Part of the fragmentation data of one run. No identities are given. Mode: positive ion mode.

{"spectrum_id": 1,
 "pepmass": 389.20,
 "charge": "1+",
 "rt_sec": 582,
 "mz": [357.1700, 329.1743, 311.1635, 119.0855, 269.1535, 131.0858, 297.1491, 255.1383, 133.1011, 121.1013, 283.1687, 93.0699, 109.0649, 107.0857],
 "intensity": [1.000, 0.958, 0.918, 0.901, 0.863, 0.815, 0.805, 0.780, 0.742, 0.739, 0.687, 0.684, 0.673, 0.656]}

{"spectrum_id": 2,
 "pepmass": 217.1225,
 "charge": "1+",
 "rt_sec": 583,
 "mz": [217.1227, 97.0285, 133.1012, 123.0441, 105.0700, 174.0678, 125.0598, 189.1274, 187.0758, 173.0596, 79.0545, 175.0753, 188.0834, 91.0543],
 "intensity": [1.000, 0.309, 0.139, 0.131, 0.107, 0.097, 0.088, 0.067, 0.066, 0.057, 0.057, 0.057, 0.056, 0.052]}

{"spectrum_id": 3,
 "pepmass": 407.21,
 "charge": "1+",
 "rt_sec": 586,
 "mz": [407.2137, 375.1808, 119.0855, 107.0854, 99.0443, 269.1537, 297.1486, 171.1169, 369.2860, 81.0702, 315.1587, 105.0701, 157.1012, 95.0857],
 "intensity": [1.000, 0.195, 0.185, 0.181, 0.176, 0.168, 0.166, 0.157, 0.154, 0.149, 0.145, 0.145, 0.144, 0.144]}

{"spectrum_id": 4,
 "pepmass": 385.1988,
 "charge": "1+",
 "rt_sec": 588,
 "mz": [385.1994, 349.1635, 119.0856, 353.1736, 325.1795, 161.0962, 187.1118, 121.0647, 183.1171, 159.1172, 95.0857, 107.0857, 199.1115, 145.1013],
 "intensity": [1.000, 0.121, 0.088, 0.086, 0.086, 0.083, 0.077, 0.076, 0.076, 0.075, 0.074, 0.074, 0.073, 0.073]}

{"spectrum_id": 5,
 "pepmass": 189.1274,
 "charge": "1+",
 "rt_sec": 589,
 "mz": [189.1275, 171.1170, 156.0937, 159.1171, 145.1014, 147.1170, 119.0854, 143.0855, 133.1013, 147.0803, 105.0700, 174.1041, 161.0964, 161.1328],
 "intensity": [1.000, 0.767, 0.273, 0.178, 0.135, 0.072, 0.061, 0.058, 0.057, 0.054, 0.052, 0.048, 0.040, 0.025]}

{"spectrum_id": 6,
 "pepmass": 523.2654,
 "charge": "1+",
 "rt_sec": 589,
 "mz": [195.0031, 523.2609, 117.0548, 311.2581, 176.9925, 369.2637, 139.0369, 351.2512, 487.2408, 93.0701, 329.2692, 333.2413, 119.0856, 107.0860],
 "intensity": [1.000, 0.894, 0.451, 0.127, 0.125, 0.072, 0.069, 0.056, 0.050, 0.047, 0.043, 0.042, 0.038, 0.037]}

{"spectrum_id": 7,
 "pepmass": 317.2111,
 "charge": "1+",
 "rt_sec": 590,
 "mz": [317.2112, 299.2002, 145.1014, 97.0649, 91.0543, 169.1016, 119.0856, 187.1120, 131.0857, 133.1014, 205.1228, 197.1327, 143.0857, 183.1169],
 "intensity": [1.000, 0.430, 0.407, 0.395, 0.362, 0.352, 0.334, 0.321, 0.317, 0.307, 0.298, 0.289, 0.286, 0.269]}

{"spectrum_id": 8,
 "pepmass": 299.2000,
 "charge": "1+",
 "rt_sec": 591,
 "mz": [299.2006, 171.1172, 119.0857, 157.1015, 131.0857, 189.1277, 197.1330, 143.0859, 105.0701, 183.1174, 95.0857, 199.1484, 281.1897, 133.1015],
 "intensity": [1.000, 0.568, 0.553, 0.465, 0.427, 0.385, 0.350, 0.342, 0.318, 0.280, 0.277, 0.277, 0.272, 0.272]}

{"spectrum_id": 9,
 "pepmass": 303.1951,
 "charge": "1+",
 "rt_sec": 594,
 "mz": [303.1952, 173.1327, 285.1852, 243.1380, 229.1227, 149.0601, 183.1169, 233.1538, 107.0858, 119.0858, 159.0809, 225.1279, 95.0857, 123.0805],
 "intensity": [1.000, 0.385, 0.225, 0.199, 0.161, 0.154, 0.150, 0.147, 0.133, 0.132, 0.132, 0.131, 0.127, 0.123]}

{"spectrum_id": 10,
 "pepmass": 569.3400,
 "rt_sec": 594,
 "mz": [184.0737, 185.0772, 86.0966, 569.3475, 125.0000, 343.1508, 269.1131],
 "intensity": [1.000, 0.202, 0.169, 0.115, 0.103, 0.048, 0.034]}

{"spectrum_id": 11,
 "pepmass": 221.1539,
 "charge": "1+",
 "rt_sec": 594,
 "mz": [221.1541, 189.1276, 161.1328, 171.1171, 109.1013, 105.0701, 147.1170, 147.0807, 119.0857, 203.1435, 161.0965, 163.1120, 133.1013, 165.0912],
 "intensity": [1.000, 0.206, 0.121, 0.072, 0.068, 0.055, 0.051, 0.048, 0.039, 0.036, 0.027, 0.021, 0.021, 0.018]}

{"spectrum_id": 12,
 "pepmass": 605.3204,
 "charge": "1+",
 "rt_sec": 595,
 "mz": [569.3442, 343.1507, 269.1132, 296.0997, 268.1056, 328.1270],
 "intensity": [1.000, 0.282, 0.154, 0.042, 0.033, 0.032]}

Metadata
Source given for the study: environmental samples
MS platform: Q Exactive
Extract: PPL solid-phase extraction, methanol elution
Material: seawater dissolved organic matter
Method: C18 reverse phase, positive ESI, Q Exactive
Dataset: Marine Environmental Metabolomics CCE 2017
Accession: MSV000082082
